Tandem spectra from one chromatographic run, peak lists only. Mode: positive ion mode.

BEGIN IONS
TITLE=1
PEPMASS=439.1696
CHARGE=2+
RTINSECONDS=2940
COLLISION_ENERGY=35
241.234 43
336.362 59
365.081 174
365.800 63
373.886 999
392.417 37
400.648 121
401.326 211
407.114 90
420.442 59
421.325 43
429.670 227
430.336 67
746.348 50
END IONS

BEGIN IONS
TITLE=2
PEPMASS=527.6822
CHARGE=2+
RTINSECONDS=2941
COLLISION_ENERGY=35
310.107 69
311.158 32
398.181 33
411.339 60
425.340 45
444.751 75
453.081 204
453.832 773
462.161 270
462.820 999
489.750 296
518.404 147
743.262 50
744.265 80
END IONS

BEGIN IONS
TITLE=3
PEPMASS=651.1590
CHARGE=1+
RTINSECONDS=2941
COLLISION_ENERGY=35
271.113 999
403.252 22
433.120 54
475.120 35
519.119 647
565.142 61
END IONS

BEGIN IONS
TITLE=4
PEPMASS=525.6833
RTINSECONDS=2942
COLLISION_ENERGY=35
180.953 31
310.182 77
397.343 57
401.065 41
410.180 36
424.094 45
443.539 105
452.109 182
452.759 658
460.913 177
461.725 999
487.982 82
488.799 219
517.263 120
END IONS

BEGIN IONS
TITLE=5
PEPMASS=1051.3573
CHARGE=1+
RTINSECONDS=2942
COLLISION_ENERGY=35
595.154 398
773.558 52
774.678 208
775.290 459
793.244 137
829.445 35
847.395 45
903.446 265
904.313 999
921.265 118
922.344 750
976.330 40
1032.788 143
1033.489 291
END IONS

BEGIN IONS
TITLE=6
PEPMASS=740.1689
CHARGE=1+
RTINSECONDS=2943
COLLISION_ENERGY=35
271.121 999
272.116 732
273.102 480
274.173 66
491.266 73
519.174 257
520.301 446
521.208 758
522.256 199
652.421 59
653.216 249
654.236 75
695.068 47
721.091 64
END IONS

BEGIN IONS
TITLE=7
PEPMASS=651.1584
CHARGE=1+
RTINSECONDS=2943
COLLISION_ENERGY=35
271.123 999
403.236 25
433.137 53
475.252 36
519.170 649
565.140 63
END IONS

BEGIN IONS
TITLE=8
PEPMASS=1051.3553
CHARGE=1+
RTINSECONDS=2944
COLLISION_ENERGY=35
595.264 311
742.216 46
774.338 75
775.322 505
793.326 120
847.447 51
902.251 34
903.529 206
904.331 999
921.399 149
922.360 686
976.310 46
1032.823 141
1033.458 282
END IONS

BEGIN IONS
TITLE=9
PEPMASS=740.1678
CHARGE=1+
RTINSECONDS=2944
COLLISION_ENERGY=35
271.100 999
272.134 710
273.074 446
433.176 44
490.223 46
491.194 85
519.203 256
520.349 507
521.165 761
522.189 48
652.361 62
653.156 278
695.231 58
721.117 101
END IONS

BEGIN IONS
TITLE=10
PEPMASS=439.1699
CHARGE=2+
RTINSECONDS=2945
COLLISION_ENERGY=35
129.936 38
310.193 33
322.222 87
364.905 215
365.717 125
373.622 999
374.326 317
400.889 307
401.956 49
420.123 42
421.386 47
429.628 193
430.368 78
746.360 94
END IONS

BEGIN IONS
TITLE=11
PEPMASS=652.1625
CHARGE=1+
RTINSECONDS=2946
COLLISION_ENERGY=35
271.093 999
272.123 102
403.247 25
433.089 47
475.162 36
519.148 655
520.130 111
565.138 75
END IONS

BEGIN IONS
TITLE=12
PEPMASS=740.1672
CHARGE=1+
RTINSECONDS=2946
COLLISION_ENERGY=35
271.123 999
272.142 688
273.124 482
435.224 45
490.169 44
491.235 76
519.173 268
520.289 430
521.196 755
522.129 53
652.359 56
653.166 290
695.126 67
721.126 83
END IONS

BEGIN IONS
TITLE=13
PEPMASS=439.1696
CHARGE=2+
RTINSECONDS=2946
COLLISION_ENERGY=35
300.851 36
322.325 62
364.893 201
365.758 78
373.752 999
374.842 36
400.782 191
406.661 37
429.248 119
429.972 94
566.495 35
617.367 23
746.367 74
747.400 24
END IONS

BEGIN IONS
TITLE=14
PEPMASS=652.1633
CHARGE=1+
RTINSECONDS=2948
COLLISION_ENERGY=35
271.102 999
272.191 102
403.219 28
433.100 49
475.148 34
519.136 696
520.146 112
565.122 62
END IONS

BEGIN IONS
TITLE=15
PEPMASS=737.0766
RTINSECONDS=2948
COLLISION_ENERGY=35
271.127 999
433.166 47
475.242 31
489.159 53
519.146 583
651.162 148
693.195 21
719.245 38
END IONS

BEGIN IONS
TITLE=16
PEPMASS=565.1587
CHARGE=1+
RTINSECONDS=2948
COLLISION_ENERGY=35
271.079 999
403.233 33
433.085 460
490.974 26
500.000 23
547.184 21
END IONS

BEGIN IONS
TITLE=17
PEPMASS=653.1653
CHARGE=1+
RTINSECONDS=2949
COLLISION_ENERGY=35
271.046 999
272.057 782
273.091 307
404.278 21
433.076 26
434.134 54
435.144 35
476.248 34
477.192 25
519.139 257
520.160 746
521.195 487
566.109 59
567.112 44
END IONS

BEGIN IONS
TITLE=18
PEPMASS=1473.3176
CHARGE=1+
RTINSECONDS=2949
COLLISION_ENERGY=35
603.971 621
669.578 415
790.619 346
792.030 380
816.118 243
827.780 279
843.874 414
1254.080 999
1325.219 483
1339.745 420
1340.375 244
END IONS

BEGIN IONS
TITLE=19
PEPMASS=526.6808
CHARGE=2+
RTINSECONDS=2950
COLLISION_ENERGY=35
180.963 34
310.178 103
397.154 23
410.136 65
424.383 36
443.771 55
444.429 21
452.832 799
461.810 999
488.828 226
517.386 208
595.228 31
742.206 101
743.262 29
END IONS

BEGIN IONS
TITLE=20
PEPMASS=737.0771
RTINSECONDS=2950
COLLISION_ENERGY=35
271.079 999
433.183 45
475.244 31
489.258 52
519.159 573
651.246 152
693.143 23
719.157 33
END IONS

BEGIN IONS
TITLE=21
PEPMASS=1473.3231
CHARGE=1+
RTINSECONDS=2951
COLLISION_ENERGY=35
792.066 460
1006.411 337
1166.216 376
1254.023 878
1387.056 999
1428.669 889
END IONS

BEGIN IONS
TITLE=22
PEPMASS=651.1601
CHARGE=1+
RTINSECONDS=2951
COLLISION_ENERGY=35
271.077 999
272.126 883
273.128 232
404.107 34
433.177 34
434.195 47
435.065 28
476.186 43
519.275 242
520.168 832
521.155 425
565.332 28
566.193 118
634.220 25
END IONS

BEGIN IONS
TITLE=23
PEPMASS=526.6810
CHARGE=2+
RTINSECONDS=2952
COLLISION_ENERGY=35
181.041 27
310.109 99
397.408 27
410.245 46
424.409 33
443.961 91
452.687 617
453.319 201
461.822 999
488.852 205
517.264 178
517.933 51
742.180 86
743.264 33
END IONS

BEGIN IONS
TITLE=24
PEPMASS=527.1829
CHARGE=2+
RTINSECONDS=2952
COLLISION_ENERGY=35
310.149 95
388.545 31
397.502 34
410.380 75
424.467 33
444.006 65
453.036 892
461.963 999
462.813 73
488.977 240
517.202 139
517.896 115
742.224 81
743.270 39
END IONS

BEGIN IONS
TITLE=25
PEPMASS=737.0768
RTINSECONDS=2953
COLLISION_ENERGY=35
271.073 999
433.183 44
475.242 27
489.161 48
519.157 582
651.157 159
693.173 22
719.216 33
END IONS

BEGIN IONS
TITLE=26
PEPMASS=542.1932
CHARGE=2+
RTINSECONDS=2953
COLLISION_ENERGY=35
310.056 247
452.730 116
459.491 219
467.882 207
468.761 906
476.975 171
477.887 508
504.764 178
517.185 293
523.394 142
524.336 293
526.051 347
533.077 999
774.315 97
END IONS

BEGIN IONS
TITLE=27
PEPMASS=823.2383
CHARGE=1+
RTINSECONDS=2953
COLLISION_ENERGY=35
271.082 475
433.179 85
475.255 29
519.235 999
575.274 60
805.297 26
END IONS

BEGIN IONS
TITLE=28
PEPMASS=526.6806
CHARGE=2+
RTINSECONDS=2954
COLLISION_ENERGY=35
181.039 44
310.096 138
388.380 46
397.277 56
410.337 99
443.876 108
452.829 991
461.693 999
462.317 181
488.839 267
517.345 300
595.315 52
724.233 37
742.230 124
END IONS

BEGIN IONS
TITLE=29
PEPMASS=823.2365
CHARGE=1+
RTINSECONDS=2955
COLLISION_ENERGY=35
271.086 625
433.145 78
475.242 31
519.136 999
575.373 62
737.262 23
805.187 27
END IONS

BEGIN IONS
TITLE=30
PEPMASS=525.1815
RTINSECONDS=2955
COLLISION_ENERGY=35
308.183 62
310.193 54
378.233 40
400.302 33
409.305 44
423.162 46
442.872 112
450.814 55
451.808 999
460.685 875
461.352 114
487.666 200
507.429 49
516.228 278
END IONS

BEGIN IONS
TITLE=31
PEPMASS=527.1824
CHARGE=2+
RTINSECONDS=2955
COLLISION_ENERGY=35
181.006 31
310.110 92
397.463 30
401.387 25
410.398 68
444.047 60
452.964 722
453.781 70
462.016 999
488.977 204
517.220 136
517.887 131
742.213 63
743.295 47
END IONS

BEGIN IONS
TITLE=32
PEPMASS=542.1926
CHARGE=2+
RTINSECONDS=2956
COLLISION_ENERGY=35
310.068 214
452.723 137
459.730 303
468.151 247
468.778 914
477.111 245
477.808 703
504.698 173
515.172 171
517.335 220
524.300 370
526.246 280
533.143 999
774.455 144
END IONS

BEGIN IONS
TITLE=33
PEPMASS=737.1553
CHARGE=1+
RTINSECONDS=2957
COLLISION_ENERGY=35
271.105 999
433.192 38
475.117 26
489.220 58
519.124 573
651.238 139
719.145 28
END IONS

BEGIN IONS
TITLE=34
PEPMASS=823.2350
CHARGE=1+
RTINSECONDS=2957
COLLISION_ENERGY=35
271.085 646
433.187 86
475.128 23
519.167 999
575.355 70
805.347 22
END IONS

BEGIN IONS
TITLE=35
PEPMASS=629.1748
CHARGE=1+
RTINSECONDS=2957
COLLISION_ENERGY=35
291.317 236
448.436 114
453.281 133
482.969 89
489.197 89
534.905 187
553.340 129
564.601 183
583.399 133
585.281 167
586.448 104
610.082 99
611.261 999
612.520 113
END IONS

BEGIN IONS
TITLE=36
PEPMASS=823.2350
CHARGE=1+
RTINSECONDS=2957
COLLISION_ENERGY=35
271.086 482
272.130 25
433.097 69
475.207 24
519.173 999
520.120 69
575.257 58
END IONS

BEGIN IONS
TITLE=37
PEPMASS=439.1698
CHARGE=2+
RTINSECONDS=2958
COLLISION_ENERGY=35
144.962 96
180.965 70
274.157 77
310.074 195
365.730 581
374.544 419
392.722 55
401.554 125
407.635 71
421.365 68
430.217 999
457.220 62
568.274 187
586.115 249
END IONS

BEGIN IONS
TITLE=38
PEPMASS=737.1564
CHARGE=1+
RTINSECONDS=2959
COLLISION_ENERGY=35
271.077 999
433.176 37
475.156 23
489.251 55
519.132 565
651.209 116
719.207 27
END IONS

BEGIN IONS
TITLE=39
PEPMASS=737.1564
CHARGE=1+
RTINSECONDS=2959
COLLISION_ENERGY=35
271.104 999
272.097 46
433.123 34
475.209 28
489.182 68
519.116 613
520.152 50
651.166 121
693.244 22
719.136 30
END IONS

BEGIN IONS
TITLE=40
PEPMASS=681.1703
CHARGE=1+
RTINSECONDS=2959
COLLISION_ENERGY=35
258.064 21
286.188 90
301.075 999
433.187 22
463.140 42
505.130 30
549.137 524
595.191 63
END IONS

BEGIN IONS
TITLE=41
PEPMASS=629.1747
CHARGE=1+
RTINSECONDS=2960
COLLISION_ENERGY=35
257.311 255
380.303 357
381.412 204
431.839 241
543.214 297
554.292 187
555.202 206
556.239 188
564.540 437
579.246 272
585.375 281
586.557 179
610.701 236
611.505 999
END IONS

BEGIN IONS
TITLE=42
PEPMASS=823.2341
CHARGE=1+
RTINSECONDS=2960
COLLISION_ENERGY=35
271.105 509
433.132 82
475.200 21
519.171 999
520.280 34
575.252 75
805.266 23
END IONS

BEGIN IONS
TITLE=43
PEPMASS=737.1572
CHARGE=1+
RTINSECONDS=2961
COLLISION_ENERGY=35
271.098 999
272.091 35
433.120 30
475.211 22
489.215 61
519.161 590
520.197 41
651.140 113
693.158 21
719.131 24
END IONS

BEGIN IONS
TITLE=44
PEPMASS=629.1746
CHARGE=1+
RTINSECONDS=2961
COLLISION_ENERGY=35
303.210 179
380.279 244
493.138 171
543.461 195
563.710 423
585.432 380
593.459 333
597.327 237
610.548 999
611.350 973
612.338 305
613.176 195
619.607 430
620.836 198
END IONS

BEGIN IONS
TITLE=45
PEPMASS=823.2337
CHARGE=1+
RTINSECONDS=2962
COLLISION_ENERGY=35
271.086 517
433.222 71
475.229 22
519.137 999
520.209 27
575.264 70
805.327 21
END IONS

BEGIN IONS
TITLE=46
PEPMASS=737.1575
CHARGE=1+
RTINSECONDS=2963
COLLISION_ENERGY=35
271.106 999
272.123 43
433.187 32
475.205 25
489.190 56
519.149 560
520.276 34
605.139 40
651.143 114
719.167 28
END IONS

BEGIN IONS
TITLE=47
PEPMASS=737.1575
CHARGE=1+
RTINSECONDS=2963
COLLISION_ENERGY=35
271.051 999
272.103 799
273.069 118
433.162 34
434.156 49
490.173 83
519.141 240
520.151 686
521.192 172
606.239 57
652.126 165
653.184 48
694.193 32
720.101 43
END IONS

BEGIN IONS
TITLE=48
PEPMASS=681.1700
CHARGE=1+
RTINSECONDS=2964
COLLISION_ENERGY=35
258.073 24
286.078 92
301.111 999
433.220 26
463.147 46
505.208 35
549.128 509
595.095 55
END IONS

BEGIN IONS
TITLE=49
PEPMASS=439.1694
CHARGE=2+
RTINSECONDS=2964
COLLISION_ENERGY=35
144.974 61
180.993 87
274.102 51
310.063 197
365.748 467
374.099 65
374.760 303
401.608 86
407.711 47
421.237 53
430.225 999
568.246 267
569.271 45
586.313 99
END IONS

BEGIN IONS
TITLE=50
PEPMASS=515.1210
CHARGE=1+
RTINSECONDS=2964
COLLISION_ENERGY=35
329.012 290
339.285 695
349.350 203
378.002 218
469.318 371
471.252 511
472.378 232
478.568 536
479.389 232
483.239 594
496.527 276
497.426 600
498.448 999
506.001 972
END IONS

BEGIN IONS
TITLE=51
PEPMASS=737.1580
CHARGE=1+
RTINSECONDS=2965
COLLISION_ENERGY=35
271.142 999
272.085 753
273.134 121
434.121 41
490.262 75
519.157 246
520.200 648
521.265 146
606.147 114
607.177 36
651.487 41
652.162 129
653.138 54
720.177 34
END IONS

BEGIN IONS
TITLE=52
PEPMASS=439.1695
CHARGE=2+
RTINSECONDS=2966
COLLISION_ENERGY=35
144.979 76
180.977 106
274.086 53
310.145 243
365.753 508
374.602 328
375.259 59
401.591 74
407.834 65
430.151 999
430.759 77
568.241 313
586.256 117
604.174 47
END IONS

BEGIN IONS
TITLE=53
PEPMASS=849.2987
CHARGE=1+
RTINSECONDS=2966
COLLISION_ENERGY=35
475.209 274
496.756 222
533.964 208
534.636 208
601.263 221
675.406 170
701.890 209
719.863 419
745.239 339
770.745 418
795.600 172
801.765 591
829.142 214
831.298 999
END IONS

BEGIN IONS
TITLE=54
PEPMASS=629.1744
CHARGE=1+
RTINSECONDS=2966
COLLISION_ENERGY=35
405.407 161
458.881 134
483.209 270
501.167 146
556.263 164
565.157 125
566.039 117
584.612 227
587.478 164
593.447 161
611.405 893
612.268 999
614.381 154
621.348 278
END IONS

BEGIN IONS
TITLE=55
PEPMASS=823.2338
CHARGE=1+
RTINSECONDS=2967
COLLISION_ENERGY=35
271.085 546
272.112 365
273.097 60
433.067 58
434.181 63
476.231 25
519.153 560
520.148 999
521.225 277
575.260 47
576.204 114
577.271 29
806.232 41
807.382 25
END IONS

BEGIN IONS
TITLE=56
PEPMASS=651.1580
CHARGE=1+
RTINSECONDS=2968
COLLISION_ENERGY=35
271.095 999
403.265 24
433.127 58
475.223 38
519.156 633
565.117 59
END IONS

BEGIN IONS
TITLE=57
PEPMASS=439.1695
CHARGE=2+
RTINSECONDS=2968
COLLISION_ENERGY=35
181.051 242
310.198 619
360.188 167
364.872 534
365.713 775
373.872 999
374.705 571
400.875 329
401.707 204
429.396 552
430.194 843
566.261 252
568.329 555
586.316 149
END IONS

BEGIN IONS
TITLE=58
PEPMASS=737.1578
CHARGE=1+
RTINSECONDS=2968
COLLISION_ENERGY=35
271.083 999
272.118 768
273.112 138
434.170 49
490.191 55
519.163 191
520.175 547
521.145 183
605.359 92
606.205 249
607.239 59
652.156 153
653.242 64
720.132 40
END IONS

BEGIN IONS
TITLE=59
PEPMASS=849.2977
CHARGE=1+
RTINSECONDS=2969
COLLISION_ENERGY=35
519.620 240
534.990 661
668.730 240
687.332 578
707.658 303
743.482 301
754.002 601
759.699 462
787.209 241
820.739 240
830.489 779
831.318 999
832.369 441
836.451 260
END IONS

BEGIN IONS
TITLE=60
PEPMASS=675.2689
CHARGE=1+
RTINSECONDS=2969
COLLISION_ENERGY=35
271.050 550
278.184 184
440.759 134
459.428 133
464.506 184
504.346 226
512.557 275
513.508 246
594.281 185
624.490 184
630.254 225
645.321 154
656.560 408
657.434 999
END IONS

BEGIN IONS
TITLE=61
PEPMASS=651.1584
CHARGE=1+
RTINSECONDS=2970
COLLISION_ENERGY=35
271.082 999
403.256 20
433.118 51
475.155 34
519.164 645
565.203 55
END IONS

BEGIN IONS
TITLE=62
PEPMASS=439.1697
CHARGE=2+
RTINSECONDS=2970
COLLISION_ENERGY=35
181.022 170
310.117 456
360.117 245
364.871 561
365.719 496
373.856 999
374.705 424
400.910 387
401.714 217
429.408 750
430.293 454
566.339 273
567.522 139
568.289 408
END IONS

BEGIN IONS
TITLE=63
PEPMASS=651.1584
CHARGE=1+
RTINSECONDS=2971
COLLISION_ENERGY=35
271.116 999
272.190 45
403.283 26
433.164 50
475.155 45
519.134 697
520.116 54
565.140 68
END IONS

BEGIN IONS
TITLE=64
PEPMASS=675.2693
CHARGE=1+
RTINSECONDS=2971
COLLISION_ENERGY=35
270.960 686
313.241 868
439.820 647
504.483 723
519.956 352
528.234 511
544.341 371
586.077 426
609.549 630
610.962 463
642.711 648
654.533 650
656.480 816
657.415 999
END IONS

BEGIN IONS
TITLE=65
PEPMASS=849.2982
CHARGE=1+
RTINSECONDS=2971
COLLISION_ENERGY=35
257.118 417
455.145 356
466.489 335
493.726 355
539.499 271
555.028 272
681.449 272
686.578 272
759.335 293
787.002 295
792.685 376
799.382 271
830.335 999
831.393 695
END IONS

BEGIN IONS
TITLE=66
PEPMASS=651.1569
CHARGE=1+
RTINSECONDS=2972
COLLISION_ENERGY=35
271.089 999
403.234 22
433.148 52
475.165 31
519.146 671
565.101 66
END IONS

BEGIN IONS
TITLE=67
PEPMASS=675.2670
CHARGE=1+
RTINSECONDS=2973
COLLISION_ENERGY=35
271.054 487
295.196 235
313.223 451
435.251 468
513.056 379
587.118 252
588.113 299
630.529 216
631.172 243
638.511 261
639.330 184
647.262 217
656.519 999
657.398 665
END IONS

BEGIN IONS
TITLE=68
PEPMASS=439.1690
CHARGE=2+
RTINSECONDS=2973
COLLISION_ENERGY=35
310.152 439
360.195 316
364.832 595
365.708 655
373.829 999
374.717 409
400.846 402
401.733 219
429.240 595
430.149 854
500.226 209
566.272 231
568.284 326
586.306 188
END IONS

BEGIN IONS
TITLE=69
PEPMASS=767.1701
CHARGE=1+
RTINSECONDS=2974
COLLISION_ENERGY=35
257.160 27
258.160 47
286.087 30
301.149 999
463.212 61
505.232 42
519.219 43
549.205 665
681.195 249
723.168 43
749.236 63
END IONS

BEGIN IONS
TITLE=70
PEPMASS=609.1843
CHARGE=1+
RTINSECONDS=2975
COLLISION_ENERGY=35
315.132 999
447.186 23
477.101 339
END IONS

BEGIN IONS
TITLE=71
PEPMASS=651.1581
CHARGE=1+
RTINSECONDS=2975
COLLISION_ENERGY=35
271.103 999
272.128 45
403.257 24
433.177 47
475.264 34
519.152 687
520.184 43
565.132 64
END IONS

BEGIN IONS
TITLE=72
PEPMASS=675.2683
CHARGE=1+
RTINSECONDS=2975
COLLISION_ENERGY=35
476.177 219
479.251 126
537.400 161
562.356 150
585.079 207
587.364 173
590.322 293
611.010 265
629.587 219
647.449 138
654.538 277
657.470 263
658.353 999
659.225 370
END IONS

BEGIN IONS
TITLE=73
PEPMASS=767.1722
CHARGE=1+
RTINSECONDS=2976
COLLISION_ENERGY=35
258.131 46
286.131 35
301.109 999
463.155 73
505.210 45
519.312 54
549.217 678
681.226 269
723.299 54
749.157 56
END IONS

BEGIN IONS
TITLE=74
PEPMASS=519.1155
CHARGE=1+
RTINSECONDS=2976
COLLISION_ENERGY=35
271.056 999
433.109 245
475.159 46
501.301 24
END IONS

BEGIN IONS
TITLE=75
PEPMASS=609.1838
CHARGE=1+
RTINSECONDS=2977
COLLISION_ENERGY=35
315.151 999
447.149 22
477.118 336
END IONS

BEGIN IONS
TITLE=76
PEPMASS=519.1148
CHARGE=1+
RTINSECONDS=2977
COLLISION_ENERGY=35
271.114 999
433.102 251
475.119 40
501.100 29
END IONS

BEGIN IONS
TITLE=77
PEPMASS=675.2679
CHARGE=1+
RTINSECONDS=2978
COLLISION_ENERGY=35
271.887 97
433.790 180
447.286 127
547.369 121
586.511 91
594.387 103
601.010 118
610.524 122
614.153 147
638.549 97
647.280 255
655.626 188
658.428 999
666.337 86
END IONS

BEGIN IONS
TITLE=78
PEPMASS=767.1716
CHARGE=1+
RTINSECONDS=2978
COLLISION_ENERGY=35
229.077 22
258.161 60
286.164 44
301.136 999
463.171 67
505.222 51
519.212 58
531.237 23
549.150 688
681.228 240
723.257 47
749.218 48
END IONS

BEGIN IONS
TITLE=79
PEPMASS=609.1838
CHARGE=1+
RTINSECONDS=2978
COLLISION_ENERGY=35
315.148 999
316.146 172
447.201 36
477.112 363
478.195 95
END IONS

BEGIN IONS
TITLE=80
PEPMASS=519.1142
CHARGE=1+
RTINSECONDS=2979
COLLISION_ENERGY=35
271.114 999
433.120 251
475.202 40
501.212 30
END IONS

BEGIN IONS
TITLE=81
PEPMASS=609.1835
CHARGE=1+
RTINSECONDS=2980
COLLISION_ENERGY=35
315.144 999
447.220 23
477.117 316
END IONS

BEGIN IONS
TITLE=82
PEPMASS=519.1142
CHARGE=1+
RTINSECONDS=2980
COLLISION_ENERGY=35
271.147 999
272.132 221
433.149 244
434.119 80
475.129 44
501.129 24
END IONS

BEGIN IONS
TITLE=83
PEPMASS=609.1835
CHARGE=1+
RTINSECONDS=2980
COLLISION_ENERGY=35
315.161 999
316.120 165
447.156 31
477.123 360
478.184 94
END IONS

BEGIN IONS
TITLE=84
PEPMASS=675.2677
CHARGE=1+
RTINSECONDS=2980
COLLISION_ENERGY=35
335.082 72
427.059 77
446.332 82
449.094 125
529.336 170
536.084 108
537.608 108
547.398 278
601.281 82
610.172 83
644.420 72
655.120 92
657.078 440
658.245 999
END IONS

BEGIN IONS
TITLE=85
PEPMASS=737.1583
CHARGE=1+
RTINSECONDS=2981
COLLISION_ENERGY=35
271.106 999
403.281 23
519.173 263
561.252 35
605.119 886
651.216 74
END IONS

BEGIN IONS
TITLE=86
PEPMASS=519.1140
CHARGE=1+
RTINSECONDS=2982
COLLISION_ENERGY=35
271.130 999
272.136 322
433.133 231
434.146 120
475.161 41
476.181 23
501.113 26
END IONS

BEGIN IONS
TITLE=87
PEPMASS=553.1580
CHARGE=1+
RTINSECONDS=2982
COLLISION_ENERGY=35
305.235 999
310.200 146
398.379 161
405.233 156
406.338 114
479.699 190
487.859 195
488.761 523
491.286 135
517.249 784
534.419 298
535.322 724
543.571 181
544.307 193
END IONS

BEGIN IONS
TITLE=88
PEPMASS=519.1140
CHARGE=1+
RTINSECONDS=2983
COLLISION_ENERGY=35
271.135 999
272.144 932
273.112 797
433.123 81
434.131 204
435.115 397
476.158 35
477.227 82
502.360 26
503.229 69
END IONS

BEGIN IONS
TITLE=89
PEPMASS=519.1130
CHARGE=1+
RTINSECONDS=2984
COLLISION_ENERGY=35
271.162 999
272.142 75
433.141 247
434.103 27
475.170 45
501.133 26
END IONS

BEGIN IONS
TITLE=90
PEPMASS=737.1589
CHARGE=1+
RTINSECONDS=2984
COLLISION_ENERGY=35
271.122 955
403.313 22
519.156 229
561.232 37
605.122 999
651.225 65
END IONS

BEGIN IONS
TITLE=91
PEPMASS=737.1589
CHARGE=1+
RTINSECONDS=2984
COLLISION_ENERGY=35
271.138 834
272.127 32
403.206 23
519.164 208
561.256 43
605.135 999
606.116 79
651.100 69
END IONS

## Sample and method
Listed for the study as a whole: Petroselinum crispum, blank sample
Acquired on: LTQ-FT (Thermo Fisher Scientific)
Run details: treatment: cultivation shelf grown, 34S labeled; cultivar: Paramount; tissue: root; organism: Petroselinum crispum
Title: LC-MS analysis of parsley
Repository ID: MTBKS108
